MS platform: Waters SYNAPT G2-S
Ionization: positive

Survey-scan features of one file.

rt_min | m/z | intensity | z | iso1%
10.06 | 762.217 | 1.8e2 | - | -
10.06 | 305.128 | 1.4e2 | - | -
10.08 | 515.533 | 3.0e2 | - | -
10.08 | 258.280 | 2.1e2 | - | -
10.10 | 702.536 | 2.7e2 | - | -
10.10 | 711.207 | 1.9e2 | - | -
10.10 | 284.130 | 1.5e2 | - | -
10.11 | 685.198 | 4.8e2 | - | -
10.11 | 150.112 | 1.5e2 | - | -
10.13 | 280.966 | 3.6e2 | - | -
10.13 | 280.095 | 2.3e2 | - | -
10.15 | 250.040 | 1.8e2 | - | -
10.15 | 242.099 | 1.8e2 | - | -
10.17 | 194.117 | 4.7e2 | - | -
10.17 | 285.337 | 2.1e2 | - | -
10.18 | 212.091 | 3.5e2 | - | -
10.18 | 354.283 | 2.5e2 | - | -
10.18 | 514.540 | 1.8e2 | - | -
10.20 | 217.104 | 1.9e2 | - | -
10.20 | 215.015 | 1.8e2 | - | -
10.20 | 107.059 | 1.8e2 | - | -
10.22 | 336.892 | 1.7e2 | - | -
10.22 | 764.636 | 1.5e2 | - | -
10.25 | 506.275 | 1.3e2 | - | -
10.26 | 327.198 | 1.3e2 | - | -
10.28 | 686.198 | 4.0e2 | - | -
10.28 | 189.158 | 1.5e2 | - | -
10.28 | 155.069 | 1.5e2 | - | -
10.30 | 118.086 | 1.8e2 | - | -
10.30 | 751.237 | 1.7e2 | 1 | 65
10.30 | 374.340 | 1.6e2 | - | -
10.31 | 459.472 | 3.1e2 | - | -
10.31 | 199.182 | 2.3e2 | - | -
10.31 | 611.180 | 2.0e2 | - | -
10.31 | 724.336 | 1.9e2 | - | -
10.31 | 536.161 | 1.4e2 | - | -
10.33 | 256.117 | 4.0e2 | - | -
10.33 | 761.211 | 2.4e2 | - | -
10.33 | 187.127 | 1.8e2 | - | -
10.33 | 643.255 | 1.8e2 | - | -
10.33 | 449.199 | 1.7e2 | - | -
10.33 | 275.107 | 1.4e2 | - | -
10.35 | 230.140 | 2.0e2 | - | -
10.37 | 335.340 | 1.4e2 | - | -
10.38 | 256.081 | 1.6e2 | - | -
10.38 | 170.093 | 1.4e2 | - | -
10.40 | 376.356 | 1.9e2 | - | -
10.40 | 362.882 | 1.6e2 | - | -
10.40 | 148.087 | 1.6e2 | - | -
10.43 | 230.246 | 1.4e2 | - | -
10.43 | 209.153 | 1.3e2 | - | -
10.47 | 138.056 | 3.0e2 | - | -
10.49 | 157.069 | 2.2e2 | - | -
10.49 | 226.180 | 2.0e2 | - | -
10.49 | 149.024 | 1.9e2 | - | -
10.49 | 458.462 | 1.9e2 | - | -
10.49 | 310.166 | 1.8e2 | - | -
10.49 | 198.076 | 1.7e2 | - | -
10.51 | 309.163 | 3.2e2 | - | -
10.51 | 385.146 | 2.8e2 | - | -
10.53 | 194.153 | 2.7e2 | - | -
10.53 | 610.182 | 2.6e2 | - | -
10.53 | 136.061 | 2.6e2 | - | -
10.53 | 228.089 | 1.7e2 | - | -
10.53 | 125.070 | 1.3e2 | - | -
10.55 | 210.113 | 3.3e2 | - | -
10.55 | 459.196 | 2.6e2 | - | -
10.55 | 835.239 | 2.3e2 | - | -
10.55 | 693.173 | 1.4e2 | - | -
10.57 | 346.310 | 2.8e2 | - | -
10.57 | 173.079 | 1.8e2 | - | -
10.58 | 280.960 | 4.1e2 | - | -
10.58 | 164.091 | 2.5e2 | - | -
10.58 | 139.122 | 2.2e2 | - | -
10.58 | 284.129 | 1.8e2 | - | -
10.60 | 514.539 | 4.1e2 | - | -
10.60 | 385.142 | 2.2e2 | - | -
10.60 | 487.501 | 1.5e2 | - | -
10.60 | 152.069 | 1.4e2 | - | -
10.60 | 154.086 | 1.3e2 | - | -
10.62 | 834.234 | 4.1e2 | - | -
10.62 | 340.901 | 2.3e2 | - | -
10.62 | 268.300 | 2.0e2 | - | -
10.62 | 487.150 | 1.6e2 | - | -
10.63 | 833.234 | 4.1e2 | - | -
10.63 | 241.270 | 2.9e2 | - | -
10.63 | 195.122 | 1.5e2 | - | -
10.65 | 760.227 | 2.6e2 | - | -
10.65 | 378.852 | 2.2e2 | - | -
10.65 | 103.955 | 1.9e2 | - | -
10.65 | 240.086 | 1.5e2 | - | -
10.67 | 486.498 | 3.0e2 | - | -
10.67 | 349.328 | 1.6e2 | - | -
10.67 | 230.249 | 1.5e2 | - | -
10.67 | 388.392 | 1.3e2 | - | -
10.69 | 833.246 | 2.9e2 | - | -
10.69 | 761.218 | 2.8e2 | - | -
10.70 | 374.340 | 1.9e2 | - | -
10.70 | 346.310 | 1.8e2 | - | -
10.70 | 335.339 | 1.3e2 | - | -
10.72 | 686.201 | 4.1e2 | - | -
10.72 | 362.882 | 1.5e2 | - | -
10.74 | 684.208 | 2.6e2 | - | -
10.75 | 459.474 | 2.6e2 | - | -
10.75 | 209.154 | 1.5e2 | - | -
10.75 | 217.103 | 1.4e2 | - | -
10.75 | 515.541 | 1.4e2 | - | -
10.78 | 285.334 | 4.1e2 | - | -
10.78 | 130.086 | 2.7e2 | - | -
10.78 | 128.070 | 2.6e2 | - | -
10.78 | 487.504 | 2.5e2 | - | -
10.78 | 643.244 | 1.8e2 | - | -
10.78 | 279.134 | 1.7e2 | - | -
10.82 | 176.961 | 1.5e2 | - | -
10.83 | 429.236 | 1.5e2 | - | -
10.83 | 168.047 | 1.4e2 | - | -
10.85 | 213.073 | 2.2e2 | - | -
10.85 | 199.181 | 1.8e2 | - | -
10.89 | 171.149 | 4.5e2 | - | -
10.89 | 170.129 | 2.8e2 | - | -
10.89 | 144.101 | 2.5e2 | - | -
10.89 | 255.104 | 2.4e2 | - | -
10.90 | 194.117 | 3.7e2 | - | -
10.90 | 573.192 | 2.7e2 | - | -
10.90 | 170.081 | 2.1e2 | - | -
10.90 | 752.234 | 1.8e2 | - | -
10.90 | 659.233 | 1.5e2 | - | -
10.90 | 762.216 | 1.5e2 | - | -
10.90 | 300.114 | 1.5e2 | - | -
10.92 | 324.927 | 1.8e2 | - | -
10.94 | 170.092 | 2.7e2 | - | -
10.94 | 280.094 | 1.8e2 | - | -
10.94 | 242.063 | 1.5e2 | - | -
10.94 | 557.220 | 1.3e2 | - | -
10.95 | 184.060 | 2.6e2 | - | -
10.95 | 318.920 | 1.5e2 | - | -
10.97 | 232.027 | 1.5e2 | - | -
10.97 | 815.327 | 1.3e2 | - | -
10.99 | 710.207 | 3.9e2 | - | -
10.99 | 687.197 | 2.0e2 | - | -
11.01 | 275.104 | 2.4e2 | - | -
11.01 | 487.162 | 2.1e2 | - | -
11.01 | 194.119 | 1.5e2 | - | -
11.01 | 242.067 | 1.5e2 | - | -
11.02 | 833.243 | 3.7e2 | - | -
11.02 | 206.044 | 3.2e2 | - | -
11.02 | 180.101 | 2.0e2 | - | -
11.02 | 182.081 | 1.6e2 | - | -
11.05 | 217.107 | 1.8e2 | - | -
11.05 | 103.075 | 1.7e2 | - | -
11.07 | 256.117 | 4.3e2 | - | -
11.07 | 610.181 | 4.0e2 | - | -
11.07 | 169.133 | 2.7e2 | - | -
11.07 | 129.102 | 2.0e2 | - | -
11.07 | 375.098 | 1.9e2 | - | -
11.07 | 203.101 | 1.8e2 | - | -
11.07 | 180.904 | 1.4e2 | - | -
11.07 | 150.112 | 1.4e2 | - | -
11.07 | 831.301 | 1.3e2 | - | -
11.09 | 255.133 | 4.9e2 | - | -
11.09 | 212.090 | 4.5e2 | - | -
11.09 | 186.021 | 4.5e2 | - | -
11.09 | 760.205 | 2.3e2 | - | -
11.09 | 745.265 | 2.2e2 | - | -
11.09 | 200.038 | 2.0e2 | - | -
11.09 | 264.053 | 1.9e2 | - | -
11.10 | 348.325 | 3.5e2 | - | -
11.10 | 240.231 | 3.2e2 | - | -
11.10 | 256.082 | 3.1e2 | - | -
11.10 | 362.366 | 3.0e2 | - | -
11.10 | 237.153 | 2.9e2 | - | -
11.10 | 138.091 | 2.1e2 | - | -
11.10 | 230.249 | 1.8e2 | - | -
11.10 | 729.290 | 1.8e2 | - | -
11.10 | 612.180 | 1.7e2 | - | -
11.10 | 724.335 | 1.7e2 | - | -
11.10 | 165.112 | 1.3e2 | - | -
11.12 | 486.501 | 4.4e2 | 1 | 38
11.12 | 487.155 | 3.5e2 | - | -
11.12 | 136.061 | 3.3e2 | - | -
11.12 | 309.164 | 2.9e2 | - | -
11.12 | 300.111 | 2.2e2 | - | -
11.12 | 659.220 | 1.8e2 | - | -
11.12 | 101.059 | 1.8e2 | - | -
11.12 | 305.127 | 1.6e2 | - | -
11.12 | 139.122 | 1.5e2 | - | -
11.14 | 118.086 | 2.9e2 | - | -
11.14 | 196.877 | 1.9e2 | - | -
11.14 | 174.088 | 1.3e2 | - | -
11.15 | 751.229 | 2.8e2 | - | -
11.15 | 573.192 | 2.2e2 | - | -
11.15 | 152.070 | 1.6e2 | - | -
11.17 | 158.950 | 4.0e2 | - | -
11.17 | 111.092 | 3.0e2 | - | -
11.17 | 168.047 | 2.4e2 | - | -
11.17 | 176.960 | 2.0e2 | - | -
11.17 | 152.057 | 1.7e2 | - | -
11.17 | 396.828 | 1.4e2 | - | -
11.19 | 253.154 | 4.8e2 | - | -
11.19 | 187.126 | 2.4e2 | - | -
11.19 | 144.102 | 2.2e2 | - | -
11.19 | 123.055 | 2.1e2 | - | -
11.19 | 198.075 | 1.9e2 | - | -
11.19 | 638.300 | 1.9e2 | - | -
11.19 | 142.050 | 1.5e2 | - | -
11.19 | 413.266 | 1.3e2 | - | -
11.21 | 459.195 | 3.4e2 | - | -
11.21 | 175.132 | 1.9e2 | - | -
11.21 | 429.238 | 1.8e2 | - | -
11.21 | 209.128 | 1.7e2 | - | -
11.22 | 354.283 | 2.7e2 | - | -
11.22 | 236.927 | 2.3e2 | - | -
11.22 | 149.023 | 2.2e2 | - | -
11.22 | 374.339 | 1.6e2 | - | -
11.22 | 459.480 | 1.6e2 | - | -
11.22 | 182.078 | 1.5e2 | - | -
11.22 | 217.103 | 1.4e2 | - | -
11.24 | 557.219 | 2.4e2 | - | -
11.24 | 258.278 | 2.3e2 | - | -
11.24 | 125.071 | 1.8e2 | - | -
11.24 | 128.070 | 1.5e2 | - | -
11.24 | 810.375 | 1.5e2 | - | -
11.24 | 181.170 | 1.4e2 | - | -
11.26 | 381.146 | 4.0e2 | - | -
11.26 | 213.072 | 3.6e2 | - | -
11.26 | 199.180 | 1.6e2 | - | -
11.26 | 173.079 | 1.6e2 | - | -
11.26 | 356.876 | 1.6e2 | - | -
11.27 | 241.271 | 3.4e2 | - | -
11.27 | 206.044 | 3.4e2 | - | -
11.27 | 255.104 | 3.0e2 | - | -
11.27 | 242.101 | 2.2e2 | - | -
11.27 | 136.931 | 2.2e2 | - | -
11.27 | 752.231 | 1.6e2 | - | -
11.27 | 170.094 | 1.5e2 | - | -
11.27 | 815.329 | 1.4e2 | - | -
11.27 | 230.246 | 1.4e2 | - | -
11.27 | 166.085 | 1.4e2 | - | -
11.27 | 318.314 | 1.3e2 | - | -
11.29 | 250.037 | 3.3e2 | - | -
11.29 | 210.112 | 3.3e2 | - | -
11.29 | 228.092 | 3.0e2 | - | -
11.29 | 204.033 | 2.1e2 | - | -
11.29 | 326.377 | 1.7e2 | - | -
11.29 | 165.113 | 1.6e2 | - | -
11.32 | 833.241 | 3.0e2 | - | -
11.32 | 300.147 | 2.2e2 | - | -
11.32 | 164.092 | 1.8e2 | - | -
11.34 | 833.236 | 3.8e2 | 1 | 74
11.35 | 835.246 | 1.4e2 | - | -
11.37 | 643.254 | 2.9e2 | - | -
11.39 | 761.226 | 2.5e2 | - | -
11.39 | 724.332 | 2.0e2 | - | -
11.39 | 319.125 | 1.4e2 | - | -
11.41 | 760.211 | 3.6e2 | - | -
11.41 | 101.059 | 2.8e2 | - | -
11.41 | 279.133 | 2.7e2 | - | -
11.41 | 150.112 | 1.3e2 | - | -
11.42 | 610.177 | 2.4e2 | - | -
11.42 | 316.085 | 2.3e2 | - | -
11.42 | 300.150 | 1.4e2 | - | -
11.44 | 459.193 | 2.2e2 | - | -
11.44 | 172.256 | 2.1e2 | - | -
11.44 | 198.075 | 1.5e2 | - | -
11.49 | 340.900 | 3.0e2 | - | -
11.53 | 684.192 | 3.5e2 | - | -
11.53 | 170.128 | 2.7e2 | - | -
11.54 | 610.183 | 3.2e2 | - | -
11.54 | 268.299 | 2.2e2 | - | -
11.54 | 172.393 | 2.0e2 | - | -
11.54 | 172.403 | 2.0e2 | - | -
11.54 | 255.105 | 1.6e2 | - | -
11.56 | 832.240 | 4.2e2 | - | -
11.56 | 751.226 | 2.2e2 | - | -
11.56 | 107.938 | 1.8e2 | - | -
11.56 | 154.086 | 1.3e2 | - | -
11.59 | 124.087 | 4.4e2 | - | -
11.59 | 107.999 | 3.7e2 | - | -
11.59 | 256.116 | 3.0e2 | - | -
11.59 | 107.947 | 3.0e2 | - | -
11.59 | 107.963 | 2.6e2 | - | -
11.59 | 659.229 | 2.4e2 | - | -
11.59 | 107.981 | 2.3e2 | - | -
11.59 | 230.139 | 2.3e2 | - | -
11.59 | 231.124 | 1.5e2 | - | -
11.61 | 471.182 | 3.6e2 | - | -
11.61 | 284.131 | 2.2e2 | - | -
11.61 | 107.975 | 2.0e2 | - | -
11.61 | 573.194 | 2.0e2 | - | -
11.61 | 172.097 | 1.8e2 | - | -
11.61 | 359.121 | 1.8e2 | - | -
11.61 | 108.044 | 1.8e2 | - | -
11.62 | 172.316 | 2.6e2 | - | -
11.62 | 280.095 | 2.4e2 | - | -
11.64 | 108.103 | 3.5e2 | - | -
11.64 | 761.216 | 2.4e2 | - | -
11.64 | 172.421 | 2.3e2 | - | -
11.64 | 209.153 | 2.3e2 | - | -
11.66 | 226.179 | 1.9e2 | - | -
11.67 | 136.931 | 2.3e2 | - | -
11.69 | 138.054 | 4.4e2 | - | -
11.69 | 375.097 | 2.9e2 | - | -
11.69 | 172.857 | 2.1e2 | - | -
11.69 | 161.980 | 1.8e2 | - | -
11.71 | 172.833 | 2.7e2 | - | -
11.71 | 108.456 | 2.2e2 | - | -
11.73 | 173.034 | 2.6e2 | - | -
11.73 | 402.121 | 2.1e2 | - | -
11.74 | 108.430 | 4.3e2 | - | -
11.74 | 172.997 | 2.5e2 | - | -
11.76 | 172.965 | 2.5e2 | - | -
11.78 | 108.417 | 3.9e2 | - | -
11.78 | 108.507 | 3.0e2 | - | -
11.78 | 250.038 | 2.4e2 | - | -
11.78 | 108.482 | 1.8e2 | - | -
11.79 | 108.028 | 4.1e2 | - | -
11.79 | 172.942 | 2.5e2 | - | -
11.79 | 241.271 | 2.4e2 | - | -
11.81 | 832.238 | 3.4e2 | - | -
11.81 | 173.029 | 2.9e2 | - | -
11.81 | 227.112 | 1.9e2 | - | -
11.83 | 362.366 | 2.3e2 | - | -
11.86 | 724.333 | 3.4e2 | - | -
11.87 | 170.081 | 1.6e2 | - | -
11.89 | 686.198 | 3.9e2 | - | -
11.89 | 182.190 | 3.5e2 | - | -
11.91 | 115.759 | 3.5e2 | - | -
11.91 | 115.668 | 3.4e2 | - | -
11.93 | 115.866 | 3.0e2 | - | -
11.94 | 115.714 | 4.6e2 | - | -
11.94 | 486.501 | 3.5e2 | - | -
11.94 | 136.931 | 2.5e2 | - | -
11.96 | 115.781 | 4.6e2 | - | -
11.96 | 237.153 | 4.0e2 | - | -
11.96 | 348.325 | 2.5e2 | - | -
11.98 | 182.730 | 2.9e2 | - | -
11.98 | 186.022 | 2.9e2 | - | -
11.99 | 171.149 | 3.6e2 | - | -
11.99 | 761.219 | 3.0e2 | - | -
11.99 | 108.367 | 2.3e2 | - | -
12.01 | 115.770 | 3.4e2 | - | -
12.01 | 182.599 | 2.1e2 | - | -
12.03 | 285.334 | 4.4e2 | - | -
12.05 | 227.110 | 3.0e2 | - | -
12.05 | 471.182 | 2.8e2 | - | -
12.05 | 115.834 | 2.7e2 | - | -
12.06 | 759.219 | 4.5e2 | - | -
12.08 | 111.092 | 4.0e2 | - | -
12.08 | 169.133 | 2.7e2 | - | -
12.08 | 710.207 | 1.7e2 | - | -
12.10 | 213.073 | 3.9e2 | - | -
12.10 | 218.931 | 2.1e2 | - | -
12.14 | 685.199 | 4.9e2 | - | -
12.14 | 226.182 | 2.9e2 | - | -
12.19 | 182.339 | 4.3e2 | - | -
12.19 | 161.980 | 2.7e2 | - | -
12.23 | 182.276 | 4.7e2 | - | -
12.25 | 115.025 | 2.9e2 | - | -
12.26 | 118.375 | 4.8e2 | - | -
12.26 | 180.424 | 4.3e2 | - | -
12.26 | 115.497 | 4.3e2 | - | -
12.26 | 115.869 | 4.0e2 | - | -
12.26 | 115.522 | 4.0e2 | - | -
12.26 | 283.847 | 3.9e2 | - | -
12.26 | 760.217 | 3.1e2 | - | -
12.26 | 114.263 | 2.8e2 | - | -
12.28 | 182.130 | 4.6e2 | - | -
12.28 | 182.947 | 4.5e2 | - | -
12.28 | 182.892 | 4.5e2 | - | -
12.28 | 182.914 | 4.0e2 | - | -
12.28 | 180.658 | 3.9e2 | - | -
12.28 | 115.083 | 3.5e2 | - | -
12.28 | 185.561 | 3.5e2 | - | -
12.28 | 115.123 | 3.3e2 | - | -
12.30 | 182.432 | 4.8e2 | - | -
12.30 | 182.066 | 4.7e2 | - | -
12.30 | 180.381 | 4.1e2 | - | -
12.30 | 182.978 | 3.9e2 | - | -
12.30 | 114.190 | 3.8e2 | - | -
12.30 | 180.604 | 3.4e2 | - | -
12.30 | 182.900 | 3.4e2 | - | -
12.31 | 116.730 | 4.5e2 | - | -
12.31 | 182.509 | 4.3e2 | - | -
12.33 | 115.615 | 4.6e2 | - | -
12.33 | 283.822 | 4.4e2 | - | -
12.35 | 115.595 | 4.4e2 | - | -
12.35 | 182.930 | 4.3e2 | - | -
12.35 | 115.528 | 3.7e2 | - | -
12.35 | 118.264 | 3.1e2 | - | -
12.35 | 183.898 | 2.9e2 | - | -
12.37 | 180.536 | 4.9e2 | - | -
12.37 | 180.626 | 4.7e2 | - | -
12.37 | 115.106 | 4.6e2 | - | -
12.37 | 115.471 | 4.1e2 | - | -
12.37 | 759.221 | 4.0e2 | - | -
12.37 | 182.456 | 3.4e2 | - | -
12.37 | 115.503 | 2.8e2 | - | -
12.37 | 116.715 | 2.7e2 | - | -
12.39 | 114.232 | 4.8e2 | - | -
12.39 | 180.616 | 4.2e2 | - | -
